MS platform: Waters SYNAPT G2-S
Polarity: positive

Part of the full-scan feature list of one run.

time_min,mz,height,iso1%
3.71,176.980,2.1e2,-
3.71,112.964,2.0e2,-
3.71,151.915,1.6e2,-
3.71,88.006,1.2e2,-
3.71,184.113,1.2e2,-
3.73,100.950,4.4e2,-
3.73,182.960,2.2e2,-
3.73,181.104,1.9e2,-
3.73,213.884,1.2e2,-
3.74,136.925,3.0e2,-
3.74,209.924,2.8e2,-
3.74,142.959,2.2e2,-
3.74,158.968,1.8e2,-
3.74,90.970,1.7e2,-
3.74,236.939,1.2e2,-
3.74,145.948,8.7e1,-
3.79,118.079,3.1e2,-
3.79,136.921,2.5e2,-
3.79,246.860,2.5e2,-
3.79,141.928,1.9e2,-
3.79,116.021,1.7e2,-
3.79,293.108,1.6e2,-
3.79,240.885,1.4e2,-
3.79,109.963,1.0e2,-
3.81,136.915,2.2e2,-
3.82,312.329,3.6e2,-
3.82,138.967,2.9e2,-
3.82,142.953,1.7e2,-
3.82,190.930,1.5e2,-
3.82,172.971,1.4e2,-
3.82,91.047,1.2e2,-
3.82,365.250,9.9e1,-
3.83,124.949,2.1e2,-
3.85,140.063,2.0e2,-
3.85,223.903,1.6e2,-
3.85,429.253,8.7e1,-
3.85,156.957,1.1e2,-
3.87,284.237,5.2e2,-
3.87,191.938,3.7e2,-
3.87,413.273,2.9e2,-
3.89,200.140,4.1e2,-
3.89,105.026,3.1e2,-
3.89,193.926,2.5e2,-
3.89,127.950,2.2e2,-
3.89,98.961,2.2e2,-
3.89,130.001,1.6e2,-
3.91,161.091,3.3e2,-
3.91,140.960,3.2e2,-
3.91,122.054,2.0e2,-
3.91,142.959,1.6e2,-
3.91,183.956,9.1e1,-
3.92,171.144,4.3e2,-
3.94,268.909,3.2e2,-
3.94,214.137,2.6e2,-
3.94,138.965,2.4e2,-
3.94,143.953,2.4e2,-
3.94,166.953,2.2e2,-
3.94,74.089,1.8e2,-
3.94,141.931,1.1e2,-
3.98,219.053,2.6e2,-
3.98,241.882,2.1e2,-
3.98,391.270,1.6e2,-
4.00,170.089,1.8e2,-
4.01,151.917,1.6e2,-
4.02,138.956,2.3e2,-
4.03,149.017,2.3e2,-
4.03,285.298,2.0e2,-
4.03,88.975,1.8e2,-
4.03,272.878,1.3e2,-
4.04,114.964,3.0e2,-
4.04,110.002,2.2e2,-
4.04,174.122,2.0e2,-
4.04,184.881,2.0e2,-
4.04,156.975,7.7e1,-
4.05,191.136,3.8e2,-
4.05,174.145,1.6e2,-
4.05,217.101,1.6e2,-
4.05,182.025,1.4e2,-
4.05,157.077,1.3e2,-
4.05,142.952,8.7e1,-
4.06,392.824,9.8e1,-
4.07,176.979,1.1e2,-
4.07,279.867,1.0e2,-
4.09,131.076,1.8e2,-
4.09,219.932,1.4e2,-
4.09,207.981,9.9e1,-
4.09,200.141,4.5e2,-
4.09,192.942,2.0e2,-
4.09,209.976,1.9e2,-
4.09,183.958,1.9e2,-
4.09,140.987,1.9e2,-
4.11,116.969,3.6e2,-
4.11,195.117,2.3e2,-
4.11,126.980,2.2e2,-
4.11,93.967,1.2e2,-
4.12,114.978,2.0e2,-
4.12,220.932,1.7e2,-
4.14,285.239,2.2e2,-
4.14,179.059,1.8e2,-
4.14,209.926,1.7e2,-
4.14,152.973,1.4e2,-
4.15,182.957,4.6e2,-
4.15,429.248,1.9e2,-
4.15,241.883,1.9e2,-
4.15,192.933,1.8e2,-
4.20,141.928,2.5e2,-
4.20,229.138,2.4e2,-
4.20,122.090,1.4e2,-
4.21,183.108,4.6e2,-
4.21,177.942,2.8e2,-
4.21,145.030,2.2e2,-
4.21,367.265,1.6e2,-
4.21,135.036,1.3e2,-
4.23,177.124,2.6e2,-
4.23,174.144,2.4e2,-
4.23,285.297,2.1e2,-
4.23,214.139,2.0e2,-
4.23,124.949,1.7e2,-
4.25,142.959,3.1e2,-
4.25,192.945,3.0e2,-
4.25,268.910,1.6e2,-
4.25,56.935,1.6e2,-
4.26,131.923,3.0e2,-
4.26,99.962,2.7e2,-
4.26,156.957,1.3e2,-
4.28,182.130,1.4e2,-
4.28,145.950,9.3e1,-
4.28,137.958,4.3e2,-
4.28,413.271,2.4e2,-
4.28,190.929,2.0e2,-
4.28,135.075,1.6e2,-
4.28,204.961,1.4e2,-
4.30,184.986,3.6e2,-
4.30,149.018,3.1e2,-
4.30,154.976,2.0e2,-
4.30,130.960,1.7e2,-
4.30,103.949,1.4e2,-
4.32,193.926,3.0e2,-
4.32,90.971,2.4e2,-
4.32,122.053,2.3e2,-
4.32,98.979,2.1e2,-
4.32,140.954,1.7e2,-
4.32,192.142,1.5e2,-
4.33,280.872,1.8e2,-
4.33,209.980,1.6e2,-
4.33,204.110,1.1e2,-
4.33,301.071,2.0e2,-
4.33,138.957,1.7e2,-
4.35,309.188,1.2e2,-
4.35,140.964,3.0e2,-
4.35,429.245,2.6e2,-
4.35,207.979,2.1e2,-
4.35,170.090,1.8e2,-
4.35,199.145,1.6e2,-
4.36,130.058,2.2e2,-
4.36,131.075,2.0e2,-
4.36,111.084,1.2e2,-
4.40,125.980,4.4e2,-
4.40,197.123,3.1e2,-
4.40,94.959,2.8e2,-
4.40,157.997,2.5e2,-
4.40,163.032,2.1e2,-
4.40,118.079,1.6e2,-
4.40,110.002,1.4e2,-
4.41,151.917,4.0e2,-
4.41,139.956,2.4e2,-
4.41,98.964,2.4e2,-
4.41,162.108,1.6e2,-
4.41,192.154,3.7e2,-
4.41,111.961,3.2e2,-
4.41,214.136,2.7e2,-
4.41,279.865,2.6e2,-
4.41,179.058,1.8e2,-
4.41,86.011,1.5e2,-
4.41,112.949,1.3e2,-
4.41,186.918,9.6e1,-
4.41,244.917,7.4e1,-
4.42,184.880,2.0e2,-
4.42,172.128,1.7e2,-
4.43,285.241,1.9e2,-
4.44,301.076,3.4e2,-
4.44,166.954,2.2e2,-
4.44,103.949,1.7e2,-
4.44,116.022,1.3e2,-
4.44,112.964,1.2e2,-
4.44,181.102,2.6e2,-
4.44,120.005,1.5e2,-
4.44,161.009,1.3e2,-
4.46,149.019,3.2e2,-
4.46,184.989,2.9e2,-
4.46,130.960,1.7e2,-
4.46,128.039,1.4e2,-
4.46,222.124,1.0e2,-
4.46,223.904,1.0e2,-
4.46,131.997,9.8e1,-
4.47,190.928,2.2e2,-
4.47,193.923,2.1e2,-
4.47,191.939,2.0e2,-
4.47,179.984,1.5e2,-
4.47,168.007,1.1e2,-
